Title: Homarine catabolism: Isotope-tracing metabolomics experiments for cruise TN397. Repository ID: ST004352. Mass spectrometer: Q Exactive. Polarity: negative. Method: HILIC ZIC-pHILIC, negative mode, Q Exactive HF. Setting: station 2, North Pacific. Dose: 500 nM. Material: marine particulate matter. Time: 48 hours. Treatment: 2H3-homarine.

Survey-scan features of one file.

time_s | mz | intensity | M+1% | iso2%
699 | 94.9307 | 7.1e4 | - | -
700 | 208.9342 | 3.9e5 | - | -
700 | 136.0507 | 3.5e5 | - | -
700 | 122.0349 | 2.4e5 | - | -
700 | 97.0396 | 2.3e5 | - | -
700 | 194.9054 | 2.0e5 | - | -
700 | 107.0240 | 2.0e5 | - | -
700 | 76.0028 | 1.1e5 | - | -
700 | 96.0080 | 1.0e5 | - | -
700 | 146.0713 | 9.3e4 | - | -
700 | 141.0006 | 8.8e4 | - | -
700 | 170.9962 | 8.0e4 | - | -
700 | 140.0456 | 6.8e4 | - | -
700 | 98.0348 | 6.7e4 | - | -
700 | 160.0619 | 5.8e4 | - | -
700 | 156.0557 | 5.7e4 | - | -
700 | 213.0880 | 5.6e4 | - | -
701 | 96.9837 | 1.9e5 | - | -
701 | 210.9314 | 1.8e5 | - | -
701 | 61.0271 | 1.2e5 | - | -
701 | 99.0076 | 6.7e4 | - | -
702 | 214.0805 | 1.0e5 | - | -
702 | 129.0295 | 6.4e4 | - | -
702 | 104.0243 | 6.2e4 | - | -
702 | 133.0590 | 6.0e4 | - | -
703 | 320.0112 | 5.8e5 | 11 | -
703 | 346.0560 | 1.8e5 | - | -
703 | 130.9563 | 9.7e4 | - | -
703 | 397.9891 | 9.1e4 | - | -
703 | 110.0237 | 5.4e4 | - | -
704 | 147.0420 | 1.8e5 | - | -
704 | 181.0136 | 1.5e5 | - | -
704 | 61.0362 | 1.1e5 | - | -
704 | 200.0562 | 1.0e5 | - | -
704 | 92.0324 | 6.9e4 | - | -
704 | 205.1594 | 6.6e4 | - | -
705 | 88.0029 | 1.2e5 | - | -
705 | 61.0041 | 1.0e5 | - | -
705 | 61.0010 | 5.3e5 | - | -
705 | 129.0377 | 2.5e5 | - | -
705 | 100.0029 | 6.0e4 | - | -
706 | 147.0512 | 2.4e5 | - | -
706 | 315.0691 | 1.5e5 | - | -
706 | 117.0910 | 7.9e4 | - | -
706 | 191.0191 | 7.4e4 | - | -
707 | 129.0183 | 1.3e5 | - | -
707 | 77.9684 | 1.1e5 | - | -
707 | 78.9657 | 1.0e5 | - | -
707 | 76.0028 | 7.5e4 | - | -
707 | 146.0777 | 6.7e4 | - | -
708 | 315.0812 | 2.3e5 | - | -
708 | 186.0253 | 2.0e5 | - | -
708 | 259.0412 | 1.2e5 | - | -
708 | 84.0191 | 9.3e4 | - | -
708 | 420.1102 | 9.2e4 | - | -
708 | 123.0189 | 5.3e4 | - | -
709 | 99.0188 | 2.0e5 | - | -
709 | 194.9964 | 1.4e5 | - | -
709 | 129.0911 | 1.3e5 | - | -
709 | 202.0030 | 9.6e4 | - | -
709 | 120.0193 | 5.1e4 | - | -
710 | 198.0781 | 1.1e5 | - | -
710 | 160.0507 | 1.0e5 | - | -
710 | 202.0728 | 7.2e4 | - | -
710 | 208.0824 | 6.4e4 | - | -
710 | 108.0385 | 5.3e4 | - | -
711 | 168.0270 | 3.1e5 | - | -
711 | 61.9981 | 1.7e5 | - | -
711 | 145.9519 | 1.1e5 | - | -
711 | 73.0157 | 9.3e4 | - | -
711 | 487.3632 | 5.2e4 | - | -
712 | 293.0993 | 1.3e5 | - | -
712 | 146.1377 | 9.0e4 | - | -
712 | 257.9390 | 6.8e4 | - | -
712 | 150.0299 | 5.0e4 | - | -
713 | 395.0324 | 6.4e4 | - | -
714 | 63.9994 | 1.1e5 | - | -
714 | 135.0553 | 7.2e4 | - | -
715 | 272.0542 | 2.1e5 | - | -
715 | 82.9598 | 6.7e4 | - | -
715 | 157.0114 | 6.0e4 | - | -
716 | 91.0389 | 6.8e4 | - | -
716 | 486.0918 | 6.0e4 | - | -
717 | 61.0013 | 3.3e5 | - | -
717 | 635.1170 | 7.8e4 | - | -
718 | 217.0826 | 3.0e5 | - | -
718 | 99.0187 | 2.1e5 | - | -
718 | 210.0591 | 9.2e4 | - | -
718 | 407.0961 | 6.3e4 | - | -
718 | 78.9656 | 5.5e4 | - | -
719 | 98.9728 | 8.3e4 | - | -
720 | 61.0361 | 1.1e5 | - | -
722 | 131.0341 | 2.9e5 | - | -
724 | 137.0459 | 7.6e4 | - | -
724 | 339.0365 | 6.8e4 | - | -
724 | 112.0393 | 5.3e4 | - | -
725 | 61.0267 | 9.4e4 | - | -
725 | 135.0667 | 6.5e4 | - | -
725 | 130.9563 | 5.7e4 | - | -
726 | 210.9313 | 1.3e5 | - | -
